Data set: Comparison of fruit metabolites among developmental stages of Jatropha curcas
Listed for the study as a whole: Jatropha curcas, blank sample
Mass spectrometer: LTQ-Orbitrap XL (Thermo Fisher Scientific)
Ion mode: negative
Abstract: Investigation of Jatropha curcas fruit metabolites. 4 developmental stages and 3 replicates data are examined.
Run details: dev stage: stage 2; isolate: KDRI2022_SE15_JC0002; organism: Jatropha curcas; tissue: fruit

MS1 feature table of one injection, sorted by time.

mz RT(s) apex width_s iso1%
859.659 1318 1.0e5 11 110
1288.219 1318 9.7e4 11 76
643.606 1319 5.1e5 12 60
487.039 1319 4.1e5 12 47
579.035 1319 2.8e5 11 59
769.088 1319 2.8e5 9 40
393.046 1319 2.2e5 11 34
1378.201 1319 1.3e5 7 112
1369.197 1319 1.0e5 4 -
692.093 1321 8.3e5 12 52
1162.151 1321 5.4e5 7 79
937.097 1321 1.7e5 9 85
1416.158 1321 1.5e5 9 202
586.070 1321 1.1e5 6 -
1160.136 1321 1.1e5 21 62
1411.170 1321 1.0e5 7 -
946.099 1322 5.5e5 7 85
953.590 1322 4.7e5 8 -
458.030 1322 4.5e5 8 37
1423.147 1322 2.4e5 6 127
166.999 1322 2.3e5 11 -
1153.147 1322 2.2e5 14 71
1407.651 1322 1.2e5 6 -
1059.083 1322 1.0e5 5 -
559.035 1324 3.6e5 27 -
453.038 1324 3.2e5 8 61
650.595 1324 2.8e5 8 50
1430.138 1324 2.1e5 6 146
586.025 1324 1.8e5 9 50
989.065 1325 4.3e5 17 51
494.029 1325 2.0e5 8 47
1029.106 1325 1.5e5 12 -
983.100 1325 1.5e5 24 -
599.066 1325 1.5e5 79 -
485.024 1325 1.1e5 6 -
491.046 1325 1.1e5 8 -
499.194 1325 9.9e4 8 -
983.063 1325 9.9e4 25 -
1169.141 1327 4.4e5 15 137
953.132 1327 1.1e5 15 65
345.155 1327 9.8e4 8 -
953.032 1327 9.6e4 16 -
1376.692 1327 9.6e4 12 -
1117.099 1329 2.0e5 19 62
1117.209 1329 1.5e5 8 99
521.093 1329 1.1e5 14 -
311.056 1330 9.3e5 11 15
863.704 1330 8.8e5 8 -
908.146 1330 7.1e5 9 89
1295.307 1330 6.2e5 8 81
1079.255 1330 6.2e5 5 103
647.150 1330 5.5e5 8 58
1124.198 1330 5.5e5 9 126
1385.194 1330 5.0e5 17 108
1340.250 1330 4.0e5 8 135
341.066 1330 3.2e5 11 19
899.179 1330 2.4e5 8 44
1083.173 1330 1.8e5 9 46
1212.312 1332 3.0e5 8 71
494.093 1332 2.6e5 12 19
431.112 1332 2.3e5 9 25
431.079 1332 1.2e5 12 -
499.085 1332 1.0e5 12 -
431.121 1332 9.9e4 9 -
500.272 1333 2.0e5 9 -
441.197 1335 2.7e5 8 -
602.114 1335 1.7e5 8 23
1119.079 1336 2.8e5 25 60
963.072 1336 1.8e5 12 59
981.083 1338 7.9e5 13 47
491.212 1338 1.1e5 12 -
951.073 1340 2.8e5 60 -
483.030 1340 2.1e5 10 -
1102.071 1341 1.8e5 26 -
559.537 1341 1.7e5 32 39
377.181 1341 1.2e5 7 -
543.040 1343 9.1e5 33 58
407.191 1343 5.0e5 9 15
756.300 1343 2.6e5 9 34
395.191 1343 2.4e5 9 -
643.056 1343 1.9e5 11 -
443.168 1343 1.8e5 9 -
627.160 1343 1.3e5 9 -
490.038 1343 1.0e5 25 54
657.345 1345 4.9e5 9 26
601.118 1345 3.0e5 12 29
549.254 1345 1.4e5 9 -
550.030 1345 1.3e5 12 48
1026.070 1345 9.8e4 14 82
1011.094 1347 8.4e5 33 53
321.097 1347 5.4e5 9 16
227.128 1347 1.0e5 9 -
1101.067 1348 3.0e5 30 75
393.045 1348 1.8e5 19 53
413.144 1350 5.0e5 9 -
1015.124 1350 3.8e5 34 52
796.201 1350 3.1e5 11 44
531.243 1350 2.9e5 9 24
895.191 1350 2.4e5 7 62
483.069 1350 2.3e5 9 -
